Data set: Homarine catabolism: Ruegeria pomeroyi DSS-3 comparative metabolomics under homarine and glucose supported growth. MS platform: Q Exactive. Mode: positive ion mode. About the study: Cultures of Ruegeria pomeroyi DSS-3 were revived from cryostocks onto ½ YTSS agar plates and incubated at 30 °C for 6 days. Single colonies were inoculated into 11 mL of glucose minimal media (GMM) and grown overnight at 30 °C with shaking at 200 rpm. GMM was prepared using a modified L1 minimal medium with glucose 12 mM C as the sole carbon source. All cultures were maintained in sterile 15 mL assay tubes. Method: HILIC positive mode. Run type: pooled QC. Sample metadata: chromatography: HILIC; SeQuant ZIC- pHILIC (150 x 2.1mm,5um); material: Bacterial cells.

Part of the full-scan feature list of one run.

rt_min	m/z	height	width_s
0.07	111.0668	1.2e5	2
0.07	113.0600	6.8e4	3
0.07	95.0189	6.5e4	2
0.07	150.0661	4.7e4	1
0.07	144.0655	4.0e4	1
0.07	139.0502	3.8e4	1
0.08	105.0702	2.8e4	3
0.08	70.0406	2.7e4	2
0.09	149.0821	1.4e5	2
0.09	109.0399	1.4e5	2
0.09	136.0215	1.1e5	3
0.09	178.1086	1.0e5	3
0.09	197.1034	9.3e4	2
0.09	67.0298	7.7e4	2
0.09	196.1192	6.1e4	2
0.09	140.0579	5.1e4	2
0.09	99.0794	5.0e4	2
0.09	129.0911	4.4e4	2
0.09	180.0893	2.8e4	2
0.09	137.0597	2.2e4	2
0.09	121.0286	1.9e4	3
0.09	149.0448	1.8e4	2
0.09	129.0546	1.7e4	2
0.10	95.0860	1.1e5	3
0.10	83.0861	9.0e4	2
0.10	98.0479	7.3e4	2
0.10	151.1117	6.9e4	3
0.10	112.0631	5.2e4	2
0.10	94.0530	4.9e4	2
0.10	202.1088	4.3e4	3
0.10	111.0443	4.0e4	3
0.10	149.0960	2.6e4	2
0.10	145.1222	2.1e4	2
0.10	125.0235	1.8e4	2
0.10	81.0705	1.0e5	2
0.10	97.0652	9.1e4	3
0.10	97.0288	8.9e4	2
0.10	107.0858	8.6e4	3
0.10	107.0494	8.1e4	3
0.10	115.0756	8.1e4	3
0.10	153.1273	7.9e4	2
0.10	71.0498	6.5e4	2
0.10	89.0602	6.2e4	3
0.10	391.2841	6.2e4	3
0.10	111.0808	5.9e4	3
0.10	139.1117	5.9e4	2
0.10	93.0704	5.5e4	2
0.10	143.1066	5.5e4	3
0.10	125.0962	4.3e4	3
0.10	109.0651	4.1e4	3
0.10	115.1120	3.9e4	2
0.10	169.1222	3.4e4	3
0.10	121.1013	2.6e4	3
0.10	155.1066	2.2e4	4
0.10	186.0219	2.0e4	2
0.10	153.0909	2.0e4	3
0.10	147.0804	1.8e4	2
0.11	127.0866	1.3e5	1
0.11	89.0714	8.4e4	1
0.11	117.0660	8.4e4	2
0.11	122.0714	8.3e4	1
0.11	168.0767	4.0e4	2
0.11	140.1177	3.9e4	3
0.11	447.3466	2.1e4	3
0.11	149.0596	1.9e4	4
0.12	178.9861	1.3e5	1
0.12	193.0019	8.5e4	1
0.12	117.1388	7.5e4	2
0.12	207.0174	7.2e4	1
0.12	109.0763	6.7e4	2
0.12	113.0460	6.5e4	2
0.12	130.0611	5.3e4	6
0.12	127.0617	5.1e4	2
0.12	110.0603	5.0e4	2
0.12	139.0502	3.9e4	2
0.12	124.0758	2.7e4	2
0.12	128.1070	2.7e4	2
0.12	209.0130	2.6e4	1
0.12	160.0969	2.6e4	2
0.12	98.9846	2.5e4	66
0.13	396.3947	2.5e4	5
0.13	268.1543	2.0e4	7
0.13	257.1529	2.9e4	12
0.13	256.1324	2.4e4	4
0.15	150.0267	2.1e4	5
0.18	340.2676	3.9e4	29
0.20	520.3551	3.7e4	16
0.20	75.1004	1.0e5	31
0.23	81.0534	2.7e4	15
0.25	105.0450	2.6e4	6
0.25	94.0656	1.2e5	29
0.27	428.2755	2.1e4	33
0.28	105.0450	2.6e4	2
0.33	105.0450	2.9e4	2
0.39	105.0450	3.8e4	11
0.42	136.0757	3.2e4	53
0.44	273.2535	1.8e4	39
0.45	149.1173	2.0e4	42
0.47	128.9535	3.1e4	58
0.52	126.1027	3.1e4	47
